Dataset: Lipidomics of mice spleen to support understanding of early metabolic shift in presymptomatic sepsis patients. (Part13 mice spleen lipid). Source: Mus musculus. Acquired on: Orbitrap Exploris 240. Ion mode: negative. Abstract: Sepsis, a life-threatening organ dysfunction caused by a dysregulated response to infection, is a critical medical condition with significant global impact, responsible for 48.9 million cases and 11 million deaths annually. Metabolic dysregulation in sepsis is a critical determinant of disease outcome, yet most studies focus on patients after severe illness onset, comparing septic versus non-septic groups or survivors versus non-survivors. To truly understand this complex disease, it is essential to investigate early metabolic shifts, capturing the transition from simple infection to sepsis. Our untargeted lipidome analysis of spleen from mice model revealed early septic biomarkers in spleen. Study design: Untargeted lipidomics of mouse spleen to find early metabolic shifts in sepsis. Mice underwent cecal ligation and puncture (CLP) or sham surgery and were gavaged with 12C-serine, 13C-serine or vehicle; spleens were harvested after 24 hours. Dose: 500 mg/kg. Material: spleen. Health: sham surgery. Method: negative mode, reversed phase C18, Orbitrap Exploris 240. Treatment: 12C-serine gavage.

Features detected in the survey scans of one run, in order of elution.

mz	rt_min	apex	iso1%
805.104	6.21	1.5e5	-
979.078	6.23	3.9e5	84
876.575	6.23	2.0e5	41
919.183	6.23	1.4e5	-
1060.132	6.23	1.2e5	-
994.048	6.24	9.0e5	64
992.049	6.24	4.9e5	89
981.076	6.24	4.3e5	71
954.077	6.24	2.9e5	83
965.108	6.24	2.6e5	-
989.108	6.24	2.0e5	-
1037.089	6.24	1.2e5	-
999.042	6.25	1.3e5	-
365.884	6.27	1.2e5	-
780.042	6.28	2.7e5	-
769.148	6.28	2.3e5	52
778.044	6.28	1.9e5	61
789.072	6.28	1.2e5	-
788.073	6.28	1.2e5	-
771.517	6.29	1.1e5	-
771.146	6.30	3.8e5	-
833.042	6.30	3.4e5	-
817.072	6.30	2.8e5	-
834.116	6.30	2.0e5	-
378.918	6.30	1.9e5	-
747.517	6.30	1.6e5	72
776.065	6.30	1.4e5	-
845.084	6.30	1.3e5	-
755.175	6.31	5.3e5	59
1369.351	6.31	3.0e5	71
868.048	6.31	3.0e5	55
846.011	6.31	2.3e5	43
886.053	6.31	1.6e5	-
842.146	6.31	1.4e5	-
720.108	6.31	1.4e5	-
814.194	6.31	1.4e5	63
489.829	6.31	1.2e5	-
720.192	6.31	1.2e5	-
1422.261	6.31	1.2e5	-
421.226	6.31	1.1e5	-
742.155	6.32	3.7e5	44
806.042	6.32	3.3e5	76
773.068	6.32	3.0e5	50
1367.350	6.32	2.0e5	110
878.077	6.32	1.6e5	80
844.014	6.32	1.4e5	74
842.072	6.32	1.3e5	77
888.053	6.32	1.2e5	-
611.133	6.33	7.9e5	49
831.043	6.33	4.5e5	59
816.071	6.33	3.7e5	-
773.144	6.33	3.0e5	42
832.120	6.33	2.8e5	65
772.147	6.33	2.5e5	-
639.127	6.33	2.0e5	-
834.042	6.33	1.7e5	-
768.188	6.33	1.7e5	77
808.512	6.33	1.5e5	-
844.148	6.33	1.2e5	-
773.202	6.33	1.2e5	-
754.177	6.33	1.1e5	-
953.051	6.35	6.2e5	-
894.156	6.35	3.5e5	84
944.020	6.35	3.4e5	-
894.547	6.35	3.3e5	60
943.023	6.35	3.3e5	-
1024.505	6.35	2.0e5	-
813.193	6.35	1.9e5	-
835.044	6.35	1.9e5	-
856.132	6.35	1.7e5	-
854.135	6.35	1.6e5	-
826.101	6.35	1.4e5	-
843.148	6.35	1.2e5	-
871.533	6.36	3.2e5	41
956.517	6.36	2.1e5	-
841.071	6.36	1.8e5	-
853.133	6.36	1.8e5	-
727.108	6.37	5.7e5	60
942.021	6.37	2.7e5	-
812.545	6.37	2.3e5	59
843.542	6.37	1.8e5	44
855.131	6.37	1.5e5	-
1038.080	6.37	1.1e5	72
954.048	6.38	7.0e5	59
952.051	6.38	6.7e5	-
933.125	6.38	5.8e5	88
893.155	6.38	4.0e5	-
945.020	6.38	2.6e5	75
964.076	6.38	2.3e5	61
1030.048	6.38	1.8e5	72
931.147	6.38	1.8e5	69
1009.130	6.38	1.7e5	84
885.550	6.38	1.6e5	-
753.540	6.38	1.3e5	-
881.155	6.38	1.2e5	83
1028.048	6.39	1.6e5	97
1007.148	6.39	1.2e5	94
229.874	6.41	1.9e5	-
239.949	6.41	1.4e5	-
215.868	6.42	3.5e5	-
784.513	6.42	1.9e5	46
303.939	6.42	1.7e5	-
219.892	6.42	1.2e5	-
219.845	6.43	7.3e5	-
221.025	6.43	2.8e5	-
341.049	6.43	2.8e5	-
712.492	6.43	2.1e5	41
221.889	6.43	1.2e5	-
221.842	6.44	4.7e5	-
217.866	6.44	2.2e5	-
255.822	6.44	2.1e5	-
257.819	6.44	2.0e5	-
209.834	6.44	1.6e5	-
494.106	6.44	1.2e5	-
205.840	6.46	4.8e5	-
207.837	6.46	4.6e5	-
229.920	6.46	2.1e5	-
502.137	6.46	1.7e5	-
263.889	6.46	1.4e5	-
231.917	6.46	1.4e5	-
504.135	6.46	1.3e5	-
492.109	6.46	1.1e5	-
207.976	6.46	1.1e5	-
261.892	6.48	2.0e5	-
299.002	6.49	2.1e5	-
346.018	6.50	1.4e5	-
869.554	6.53	7.8e5	81
776.066	6.53	5.1e5	-
817.071	6.54	9.1e5	-
841.072	6.54	7.3e5	80
878.075	6.54	6.7e5	-
806.041	6.54	4.8e5	77
758.173	6.54	4.5e5	-
736.492	6.54	3.7e5	-
201.071	6.54	3.7e5	-
897.083	6.54	3.2e5	-
742.155	6.54	3.2e5	-
896.083	6.54	3.1e5	-
310.931	6.54	2.8e5	-
864.163	6.54	2.6e5	-
886.053	6.54	2.5e5	-
771.146	6.55	5.7e5	70
753.155	6.55	2.8e5	-
766.094	6.55	2.5e5	-
843.149	6.56	6.6e5	67
842.146	6.56	6.3e5	-
203.074	6.56	5.9e5	-
831.043	6.56	5.4e5	75
754.177	6.56	5.0e5	-
567.088	6.56	4.0e5	-
834.116	6.56	3.9e5	85
1420.263	6.56	3.6e5	114
768.189	6.56	3.5e5	-
777.064	6.56	3.1e5	-
743.154	6.56	2.8e5	-
868.048	6.57	8.3e5	62
594.185	6.57	6.9e5	-
751.161	6.57	6.8e5	-
661.109	6.57	6.7e5	37
594.172	6.57	5.8e5	-
876.575	6.57	5.4e5	62
612.133	6.57	2.8e5	-
833.121	6.57	2.4e5	-
850.122	6.57	2.3e5	-
879.077	6.59	6.1e5	75
827.100	6.59	4.8e5	-
871.046	6.59	3.9e5	60
800.543	6.59	3.3e5	-
611.132	6.59	3.2e5	-
227.495	6.59	2.8e5	-
522.082	6.60	7.7e5	55
826.100	6.60	4.2e5	-
733.175	6.60	2.5e5	-
595.183	6.61	4.3e5	-
1007.149	6.61	2.0e5	-
555.229	6.62	4.5e5	-
553.233	6.62	4.1e5	-
209.834	6.62	1.4e5	-
590.197	6.63	4.5e5	-
805.103	6.63	3.4e5	46
591.199	6.63	3.0e5	-
788.543	6.63	2.2e5	-
489.829	6.63	1.5e5	-
592.193	6.64	4.5e5	-
803.104	6.64	4.5e5	-
877.214	6.64	3.3e5	-
878.215	6.64	3.0e5	-
456.862	6.64	1.1e5	-
215.868	6.65	7.1e5	-
242.943	6.65	6.0e5	-
569.195	6.65	5.8e5	37
217.866	6.65	4.7e5	-
544.194	6.65	4.6e5	-
339.200	6.65	3.1e5	24
434.872	6.65	1.9e5	-
250.847	6.65	1.8e5	-
626.202	6.65	1.3e5	-
225.897	6.66	6.4e5	-
440.889	6.66	4.8e5	-
288.936	6.66	4.0e5	-
